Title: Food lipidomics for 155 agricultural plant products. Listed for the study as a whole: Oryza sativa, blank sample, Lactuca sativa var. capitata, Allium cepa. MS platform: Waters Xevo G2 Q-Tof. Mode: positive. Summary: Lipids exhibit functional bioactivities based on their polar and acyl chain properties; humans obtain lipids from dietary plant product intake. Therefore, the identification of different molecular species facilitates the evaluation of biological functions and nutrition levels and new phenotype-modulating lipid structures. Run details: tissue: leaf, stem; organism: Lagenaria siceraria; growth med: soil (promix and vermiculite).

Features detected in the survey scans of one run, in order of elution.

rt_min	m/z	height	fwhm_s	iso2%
0.07	188.9566	6.1e2	2	-
0.07	190.9577	7.5e2	3	-
0.07	170.1286	6.8e2	4	-
0.07	167.1430	3.6e2	2	-
0.08	169.1315	5.1e2	4	-
0.08	128.1074	4.1e2	1	-
0.08	301.2124	3.5e2	2	-
0.08	155.9746	3.2e2	2	-
0.09	114.0930	3.4e2	1	-
0.11	155.9784	3.2e2	1	-
0.12	111.0930	4.6e2	2	-
0.13	199.1701	3.3e2	5	-
0.13	197.0008	3.1e2	5	-
0.15	111.0927	4.2e2	3	-
0.15	146.9787	4.7e2	4	-
0.15	171.1492	7.4e2	3	-
0.16	149.9318	8.1e2	2	-
0.17	127.0760	4.0e2	2	-
0.17	182.9842	3.7e2	1	-
0.18	169.1375	3.2e2	3	-
0.18	190.9591	6.1e2	5	-
0.18	171.1536	7.7e2	3	-
0.20	147.9379	4.2e2	3	-
0.20	182.9877	3.9e2	3	-
0.21	197.0000	4.3e2	2	-
0.22	188.9578	5.8e2	3	-
0.24	184.0812	6.8e2	7	-
0.26	177.0544	1.4e3	7	-
0.26	127.0398	6.9e2	6	-
0.26	339.1109	3.9e2	6	-
0.26	431.1407	3.8e2	5	-
0.28	145.0484	1.4e3	7	-
0.28	130.1602	6.1e2	7	-
0.28	326.0932	5.6e2	7	-
0.28	121.0641	5.6e2	6	-
0.28	323.0903	5.5e2	5	-
0.28	307.0717	4.1e2	7	-
0.28	595.1791	4.0e2	8	-
0.31	203.0545	1.5e3	8	-
0.31	209.1559	8.5e2	9	-
0.31	449.1099	8.0e2	8	-
0.31	379.1001	7.4e2	7	-
0.31	182.1905	6.9e2	7	-
0.31	344.1317	6.3e2	7	-
0.31	227.1296	4.2e2	7	-
0.31	179.0332	3.9e2	5	-
0.31	167.1051	3.3e2	5	-
0.34	268.1037	1.4e3	7	-
0.34	203.1226	9.9e2	6	-
0.34	209.1522	6.1e2	6	-
0.34	211.1355	6.0e2	8	-
0.34	191.1414	5.8e2	6	-
0.34	497.2823	4.7e2	4	-
0.34	391.2845	4.0e2	3	-
0.34	298.0788	3.6e2	8	-
0.34	317.0625	3.5e2	7	-
0.35	163.1320	5.7e2	2	-
0.35	213.1140	3.2e2	5	-
0.35	691.1888	9.8e2	2	-
0.36	287.0543	4.0e2	6	-
0.36	226.1500	3.4e2	3	-
0.36	358.1504	3.1e2	2	-
0.37	707.1783	1.5e3	8	-
0.37	374.1506	7.8e2	2	-
0.37	267.1807	7.0e2	2	-
0.37	497.2899	5.1e2	7	-
0.37	257.1746	4.3e2	3	-
0.37	342.2270	4.2e2	2	-
0.37	268.1929	7.3e2	1	-
0.37	208.1288	6.2e2	3	-
0.38	374.1448	8.3e2	5	-
0.38	147.9315	6.3e2	12	-
0.38	117.0915	3.7e2	1	-
0.38	343.1046	3.5e2	5	-
0.38	227.1570	6.2e2	1	-
0.38	708.1818	4.8e2	5	-
0.38	225.1449	1.0e3	3	-
0.38	275.1762	3.6e2	2	-
0.39	114.0915	4.0e2	7	-
0.39	247.0645	3.5e2	4	-
0.39	233.1546	3.3e2	3	-
0.39	178.1242	8.4e2	5	-
0.40	171.1487	1.4e3	8	-
0.40	267.1849	7.2e2	3	-
0.40	188.9595	4.9e2	4	-
0.40	402.1815	3.7e2	1	-
0.40	708.1713	3.6e2	2	-
0.40	449.1085	3.2e2	3	-
0.41	208.1334	4.4e2	1	-
0.41	366.0958	5.9e2	3	-
0.41	303.0551	3.2e2	1	-
0.42	190.9573	5.7e2	3	-
0.42	270.2039	4.3e2	5	-
0.42	499.2893	3.6e2	3	-
0.42	366.0755	5.5e2	2	-
0.43	195.1372	3.6e2	3	-
0.43	268.1944	1.3e3	4	-
0.43	199.1703	4.1e2	13	-
0.44	497.2920	1.5e3	9	-
0.44	144.9878	5.0e2	1	-
0.45	574.3452	1.0e3	3	-
0.45	171.1516	6.3e2	1	-
0.45	199.1838	5.4e2	3	-
0.45	374.1485	4.3e2	3	-
0.46	269.1938	9.2e2	3	-
0.47	226.1819	4.1e2	2	-
0.47	181.1228	9.6e2	6	-
0.48	283.1825	4.8e2	2	-
0.48	182.9841	5.0e2	2	-
0.48	574.3307	1.2e3	3	-
0.48	146.9793	4.1e2	2	-
0.49	170.1293	6.7e2	2	-
0.50	188.9600	5.8e2	5	-
0.50	228.2014	3.5e2	2	-
0.50	391.2754	3.2e2	3	-
0.50	144.9823	4.7e2	2	-
0.51	283.1588	7.8e2	6	-
0.52	213.0968	3.2e2	2	-
0.53	574.3417	1.2e3	4	-
0.53	117.0869	6.4e2	1	-
0.53	199.1332	5.9e2	8	-
0.53	267.1887	1.4e3	4	-
0.53	215.1577	4.6e2	3	-
0.53	177.0549	3.9e2	2	-
0.54	498.2955	3.4e2	4	-
0.54	163.0435	5.5e2	1	-
0.54	207.1578	3.2e2	3	-
0.55	182.9865	3.8e2	2	-
0.56	268.1923	1.2e3	5	-
0.56	204.1397	4.0e2	3	-
0.57	144.9824	7.7e2	2	-
0.58	155.9752	3.3e2	5	-
0.59	283.1801	3.4e2	3	-
0.59	173.1554	4.9e2	2	-
0.59	185.1102	4.7e2	3	-
0.60	182.0571	3.5e2	4	-
0.60	239.1587	3.4e2	2	-
0.60	199.1745	3.2e2	3	-
0.60	171.1494	9.5e2	4	-
0.60	199.1357	4.4e2	1	-
0.61	147.9328	1.1e3	2	-
0.62	111.0919	6.8e2	2	-
0.62	163.0386	4.8e2	4	-
0.62	182.9854	6.6e2	1	-
0.63	188.9506	4.7e2	2	-
0.64	274.2735	1.5e3	8	-
0.64	181.1255	6.4e2	1	-
0.64	190.9585	6.0e2	7	-
0.64	163.0419	5.8e2	1	-
0.65	146.9788	3.1e2	4	-
0.66	149.0251	3.9e2	3	-
0.66	271.2076	3.5e2	2	-
0.67	184.1036	3.2e2	7	-
0.67	181.0483	1.4e3	2	-
0.67	163.0421	4.3e2	1	-
0.67	365.0806	1.0e3	2	-
0.68	295.1859	3.5e2	1	-
0.69	196.9994	3.8e2	5	-
0.70	225.1967	1.3e3	8	-
0.70	122.0691	3.7e2	1	-
0.70	170.1294	6.3e2	14	-
0.71	156.1369	3.5e2	2	-
0.71	163.0382	6.5e2	2	-
0.72	241.2098	3.9e2	2	-
0.72	271.1429	3.5e2	3	-
0.73	230.2486	9.7e2	7	-
0.73	149.9325	7.6e2	11	-
0.73	155.9711	4.4e2	1	-
0.73	128.1080	4.2e2	2	-
0.74	146.9833	3.9e2	2	-
0.75	181.1241	8.3e2	2	-
0.75	155.9758	4.0e2	2	-
0.75	169.1342	3.1e2	4	-
0.75	213.1492	1.4e3	6	-
0.75	188.9590	9.2e2	16	-
0.75	147.9324	8.5e2	17	-
0.75	288.2868	7.1e2	4	-
0.75	199.1713	4.3e2	3	-
0.76	149.9263	5.9e2	4	-
0.76	197.0029	3.3e2	4	-
0.76	202.1227	6.0e2	2	-
0.76	334.2970	5.2e2	9	-
0.77	127.0772	3.3e2	2	-
0.77	186.2255	3.2e2	2	-
0.77	288.3015	8.2e2	2	-
0.77	118.0876	4.3e2	4	-
0.78	274.2694	6.9e2	2	-
0.78	202.1262	8.4e2	4	-
0.78	218.1539	8.1e2	5	-
0.78	186.2201	4.3e2	4	-
0.78	199.1681	3.8e2	5	-
0.78	379.2873	3.4e2	4	-
0.79	230.2446	7.0e2	5	-
0.79	239.1568	3.1e2	4	-
0.80	151.1232	6.2e2	3	-
0.83	188.9646	3.6e2	3	-
0.84	213.1755	3.8e2	4	-
0.85	257.1658	1.2e3	7	-
0.85	144.9811	6.0e2	7	-
0.85	181.0440	5.6e2	5	-
